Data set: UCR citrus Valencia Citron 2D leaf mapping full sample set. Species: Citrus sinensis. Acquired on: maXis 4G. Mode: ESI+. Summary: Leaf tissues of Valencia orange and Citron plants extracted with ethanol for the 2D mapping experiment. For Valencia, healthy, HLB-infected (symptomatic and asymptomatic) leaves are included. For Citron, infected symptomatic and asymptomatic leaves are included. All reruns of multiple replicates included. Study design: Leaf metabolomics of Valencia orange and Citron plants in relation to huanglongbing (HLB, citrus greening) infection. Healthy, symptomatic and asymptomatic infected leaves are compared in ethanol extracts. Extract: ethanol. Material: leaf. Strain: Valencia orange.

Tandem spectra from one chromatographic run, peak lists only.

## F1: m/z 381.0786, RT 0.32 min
strong (>30%): 381.0803
medium (5-30%): 203.0490 219.0180 230.9933 315.0104 325.0142
weak (<5%): 103.0321 133.0574 141.9829 148.0722 190.9920 200.0456 201.9815 203.1343 224.0475 265.0615 283.0666 353.0143

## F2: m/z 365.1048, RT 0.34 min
strong (>30%): 365.1077
medium (5-30%): 134.9708 185.0401 200.0510 203.0495 204.0518 219.1302 249.0341 287.0665
weak (<5%): 124.9913 147.9977 160.0707 165.0500 186.9676 231.1029 248.9653 253.0287 322.1219

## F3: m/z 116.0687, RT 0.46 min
strong (>30%): 116.0712
medium (5-30%): 74.9335 74.9993 75.0234 93.0357

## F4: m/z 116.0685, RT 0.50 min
strong (>30%): 75.0204 116.0701
medium (5-30%): 93.0374 105.0221

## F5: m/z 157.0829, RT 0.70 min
strong (>30%): 157.0815
medium (5-30%): 90.9466 106.9971 110.0616 111.9814 124.9981 132.9541 132.9762 133.9725 135.9509 141.9505 142.9679
weak (<5%): 122.0288

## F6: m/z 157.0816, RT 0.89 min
strong (>30%): 157.0820
medium (5-30%): 83.0462 119.0243 124.9994 134.9831 139.0158 143.0080
weak (<5%): 148.9638 150.9411

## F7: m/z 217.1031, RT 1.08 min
strong (>30%): 217.1029
medium (5-30%): 105.0302 125.0017 158.9971 176.0095 176.9831 189.0434
weak (<5%): 77.0376

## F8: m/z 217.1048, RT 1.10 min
strong (>30%): 217.1033
medium (5-30%): 98.9728 105.0312 173.0515 174.9663 194.9782 195.9608 201.1096 206.9696 213.9163

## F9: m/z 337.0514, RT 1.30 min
strong (>30%): 337.0543
medium (5-30%): 117.0743 147.0405 172.0962 188.0404 201.0571 212.1010 233.0887 234.9906 260.9679 267.9681 285.0125 328.8440

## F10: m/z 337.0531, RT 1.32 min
strong (>30%): 337.0497
medium (5-30%): 83.0463 105.0406 149.0687 153.0252 227.0546 291.0826 307.1401 320.2877
weak (<5%): 127.0338 210.9007 319.0350

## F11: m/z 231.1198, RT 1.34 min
strong (>30%): 231.1204
medium (5-30%): 117.0716 125.0936 213.0201

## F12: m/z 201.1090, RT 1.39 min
strong (>30%): 201.1068
medium (5-30%): 118.9390 123.0769 128.9446 169.9753 174.9980 177.9808 190.0588

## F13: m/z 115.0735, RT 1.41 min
strong (>30%): 97.0638 115.0735
weak (<5%): 93.0344 93.9534 97.0312

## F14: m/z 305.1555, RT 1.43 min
strong (>30%): 305.1562
medium (5-30%): 86.0952 128.9840 129.0718 143.0773 172.9743 175.0410 177.0602 199.0053 269.9638 282.9856 287.1290
weak (<5%): 224.9829 252.0387

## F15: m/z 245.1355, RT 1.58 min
strong (>30%): 245.1345
medium (5-30%): 86.0898 97.9890 136.9206 165.9763 181.0860 192.9920 209.1181

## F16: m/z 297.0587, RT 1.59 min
strong (>30%): 105.0322
medium (5-30%): 91.0724 106.0360 131.1030 147.0598 149.1159 174.9630 179.0320 184.0618 213.9907 233.0050 235.1248 252.0551
weak (<5%): 105.0081 120.0752 147.0272 177.0526

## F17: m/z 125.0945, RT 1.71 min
strong (>30%): 125.0960
medium (5-30%): 81.0688 95.0836 107.0806 114.0481

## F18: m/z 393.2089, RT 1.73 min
strong (>30%): 393.2103
medium (5-30%): 162.8945 184.0703 207.0377 225.0515 229.1499 250.1497 261.0650 269.1317 283.1019 304.1127 320.1117 323.0272 359.2134 367.0327
weak (<5%): 199.0381 217.0726 251.0715

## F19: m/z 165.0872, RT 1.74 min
strong (>30%): 165.0883
medium (5-30%): 105.0271 105.0568 141.0424 149.0246 159.0854
weak (<5%): 145.9419 149.0793

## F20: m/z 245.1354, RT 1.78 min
strong (>30%): 245.1358
medium (5-30%): 86.0936 97.9894 129.0685 149.0587 186.9920 187.0729 201.0972 217.0422 229.0536

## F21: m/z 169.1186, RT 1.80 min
strong (>30%): 169.1207
medium (5-30%): 125.0946 126.9699 135.0794 144.9995
weak (<5%): 127.9772 149.0652

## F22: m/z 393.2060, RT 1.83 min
strong (>30%): 393.2106
medium (5-30%): 127.0323 207.1046 221.1195 273.1289 279.0930 296.0645 367.0916
weak (<5%): 147.1187 239.0096 239.1337 365.9454 373.0546

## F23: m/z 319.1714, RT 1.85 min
strong (>30%): 319.1712
medium (5-30%): 139.0045 160.0719 165.0827 173.0044 177.0588 221.0329 237.0314 287.8968 288.9294
weak (<5%): 145.0253 177.0068 242.0737

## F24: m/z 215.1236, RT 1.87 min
strong (>30%): 215.1254
medium (5-30%): 98.9741 113.0599 123.1188 127.0257 137.0556 141.0014 147.0704 181.1209

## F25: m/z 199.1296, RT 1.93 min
strong (>30%): 199.1279
medium (5-30%): 83.0440 84.9581 93.0738 98.9612 135.9422 153.9504 157.0510 158.9632 176.9874 181.1210 183.1294

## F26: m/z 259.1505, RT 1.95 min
strong (>30%): 259.1476
medium (5-30%): 158.0672 203.0394 239.0477 257.1324

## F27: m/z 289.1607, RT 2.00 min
strong (>30%): 289.1601
medium (5-30%): 111.1177 116.9890 145.0590 152.0505 156.9699 186.0684 199.0450 201.0741 206.0695 229.0576 244.1097 267.0038
weak (<5%): 193.0013 199.0687 244.1840 266.0724

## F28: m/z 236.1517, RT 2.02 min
strong (>30%): 173.0988
medium (5-30%): 90.9819 108.0304 109.0997 113.9678 136.0666 149.0945 154.0763 155.0886 163.0880 164.0938 167.0967 171.0649 182.1095 189.0818 194.0792 201.0744 207.0806

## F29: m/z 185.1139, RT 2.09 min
strong (>30%): 185.1172
medium (5-30%): 109.0993 125.0913 144.9776 145.1025 160.9712 161.9588 163.1123 163.9392 181.9442 183.0131

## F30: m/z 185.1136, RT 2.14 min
strong (>30%): 185.1115
medium (5-30%): 109.0985 142.0484 144.0211 153.9522 163.0036 163.9454 173.0658
weak (<5%): 161.9715

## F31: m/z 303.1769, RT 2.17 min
strong (>30%): 303.1773
medium (5-30%): 91.0555 133.0834 134.1047 143.9784 154.0237 157.0765 189.0918 204.9413 207.1371 217.9972 261.1230 279.0729 300.9037 301.1837

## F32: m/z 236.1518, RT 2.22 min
strong (>30%): 173.0999
medium (5-30%): 109.0979 127.0052 138.0623 157.1019 164.0953 172.0888 180.9511 182.1040 183.0699 189.1147 190.0790 201.0729 203.0609 204.9721 219.0902 219.1353 226.1155

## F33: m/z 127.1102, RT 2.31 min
strong (>30%): 109.1003 127.1105
medium (5-30%): 84.9578 124.0360

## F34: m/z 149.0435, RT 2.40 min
strong (>30%): 149.0428
medium (5-30%): 75.0231 133.0109

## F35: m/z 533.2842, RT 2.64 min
strong (>30%): 533.2832
medium (5-30%): 147.0433 160.0795 177.0564 205.1324
weak (<5%): 89.0566 117.0562 121.0236 121.0923 147.1142 185.0112 235.1535 299.0900 307.0956 330.1022 331.0434 363.0487 414.0619

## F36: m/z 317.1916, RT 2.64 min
strong (>30%): 317.1916
medium (5-30%): 93.0699 105.0348 120.0531 136.9187 161.0484 163.0243 163.1061 201.0701 203.0953 231.0184 241.1466 253.1608 270.0897 284.0520 315.0606 315.1394 315.1714

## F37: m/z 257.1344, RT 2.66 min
strong (>30%): 257.1327
medium (5-30%): 183.0674
weak (<5%): 177.0026

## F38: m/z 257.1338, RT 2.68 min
strong (>30%): 257.1337
medium (5-30%): 183.0595 252.9790 255.0997
weak (<5%): 107.0697 154.9626 197.1125 238.2140 239.1628

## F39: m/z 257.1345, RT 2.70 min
strong (>30%): 257.1347
medium (5-30%): 135.1137 211.0305 239.9380 255.1163

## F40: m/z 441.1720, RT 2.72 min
strong (>30%): 289.0522 441.1779
medium (5-30%): 149.0912 207.0497 232.0527 245.0601 261.0786 269.1023 271.0364 276.1399 283.0864 287.0555 289.0082 290.0721 355.1076 371.0287 420.0269 439.1660

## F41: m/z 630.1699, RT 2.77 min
strong (>30%): 303.0849
medium (5-30%): 85.0269 129.0545 153.0165 177.0538 304.0850 328.0507 331.0984 359.0407 377.0540 395.0667 449.1397 465.1159 465.1439 476.1130 477.1194 483.1057 630.1702

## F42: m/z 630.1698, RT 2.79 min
strong (>30%): 153.0172 303.0864 476.1111
medium (5-30%): 85.0266 129.0539 147.0642 177.0514 301.0819 304.0866 344.0215 377.0530 395.0635 449.1406 450.1631 465.1354 477.1136 521.0978 630.1641

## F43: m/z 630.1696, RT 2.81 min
strong (>30%): 301.0695 303.0823
medium (5-30%): 85.0263 129.0524 149.0608 153.0155 177.0544 179.0308 258.0486 286.0452 304.0864 393.0517 395.0657 431.1462 475.1051 476.1180 611.2045 630.1724

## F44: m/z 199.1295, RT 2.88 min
strong (>30%): 199.1303
medium (5-30%): 95.0551 95.0818 96.0884 109.1108 113.0569 125.0583 137.0987 156.9573 158.9581 161.0470 176.0141 177.9587 181.1226 183.1394
weak (<5%): 137.1323

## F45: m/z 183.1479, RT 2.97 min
strong (>30%): 156.1361 159.9681 183.1507
medium (5-30%): 90.9468 97.9654 102.9465 107.0882 108.9562 113.9683 116.9805 141.9587 147.1059 148.9742 157.1400 158.0597 169.0730 172.0434

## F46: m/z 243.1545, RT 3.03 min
strong (>30%): 243.1550
medium (5-30%): 175.9735 227.0372 241.1480
weak (<5%): 107.0791 129.9958 174.0863 191.1487 219.2075

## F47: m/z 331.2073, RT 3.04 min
strong (>30%): 329.1918 331.2077

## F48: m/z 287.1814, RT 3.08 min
strong (>30%): 287.1819
weak (<5%): 87.0497 97.0627 115.0743 117.0916 124.1182 127.0369 137.0617 177.1347 202.1081 248.9404 251.1750 265.1544 266.9986 273.1733 279.1600 284.6853

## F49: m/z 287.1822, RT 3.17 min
strong (>30%): 287.1861
medium (5-30%): 81.0678 142.9866 145.0260 160.9735 173.9777 177.0064 197.1125 203.0426 247.0266 247.0706 285.1277 285.1604

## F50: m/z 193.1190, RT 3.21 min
strong (>30%): 193.1176
medium (5-30%): 89.0600 98.9991 109.0712 117.0758 129.0508 135.0481 137.0907 149.0564 151.1087 151.9756 177.1288 183.0938

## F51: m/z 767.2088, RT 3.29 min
strong (>30%): 317.0613
medium (5-30%): 85.0265 103.0365 127.0357 145.0490 217.0457 228.0352 271.0774 302.0367 318.0753 344.9844 689.3961
weak (<5%): 83.0473 87.0313 99.0380 359.0753 549.1588 765.2744

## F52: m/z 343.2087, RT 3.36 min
strong (>30%): 343.2079
medium (5-30%): 89.0444 303.0837 317.0513 341.0462 341.2552

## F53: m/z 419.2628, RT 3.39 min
strong (>30%): 419.2586
medium (5-30%): 105.0411 127.0429 145.0148 247.1397 300.0512 326.1271 353.1025 375.0620 396.1304 405.0751 417.2432
weak (<5%): 284.9594 362.2190 378.9490 382.1909

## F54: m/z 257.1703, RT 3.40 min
strong (>30%): 257.1734
medium (5-30%): 79.0529 85.0272 134.0607 140.0238 156.0325 167.0504 173.9658 177.0676 194.0220 201.0969 202.1121 208.0607 214.0745 216.1169 223.1293 239.0216 244.9918

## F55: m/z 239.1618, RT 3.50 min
strong (>30%): 239.1605
medium (5-30%): 96.0860 101.0572 102.0623 123.1114 145.0262 145.1011 151.1001 153.0879 156.9861 160.0269 164.0463 178.9982 187.0490 199.0427 227.1266
weak (<5%): 215.1164 233.1173

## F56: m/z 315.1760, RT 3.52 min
strong (>30%): 315.1770
medium (5-30%): 149.0578 188.9392 217.0873 273.0589 284.8840 294.9128 313.1630 313.1897

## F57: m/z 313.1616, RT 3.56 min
strong (>30%): 313.1596
medium (5-30%): 105.0320 177.0522 191.0649 193.1332 229.0924 238.0299 268.8971 276.1506 285.0570 294.0831 300.1333 311.1714
weak (<5%): 101.0570 192.8838 263.0223 268.1345 287.9397

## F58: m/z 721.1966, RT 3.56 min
strong (>30%): 207.0663
medium (5-30%): 103.0724 175.0321 176.0386 208.0374 208.0622 252.8577 316.0399 354.0623 377.2163 458.8275 475.0188 549.2101 601.2913 601.6998 606.5434 718.1555 718.2659

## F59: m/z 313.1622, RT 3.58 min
strong (>30%): 313.1613
medium (5-30%): 209.0819
weak (<5%): 147.0613 149.0609 153.0539 177.0193 177.0570 179.0052 190.1477 199.0415 233.0298 255.1036 255.9854 279.1981 288.1317 300.6791 301.2023 309.2345

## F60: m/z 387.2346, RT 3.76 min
strong (>30%): 387.2351
weak (<5%): 85.0278 103.0797 109.1027 176.1402 181.0382 181.8828 210.8790 211.9284 228.1185 260.1536 273.1691 275.1924 328.7218 329.1941 368.2576 385.1915 385.2291
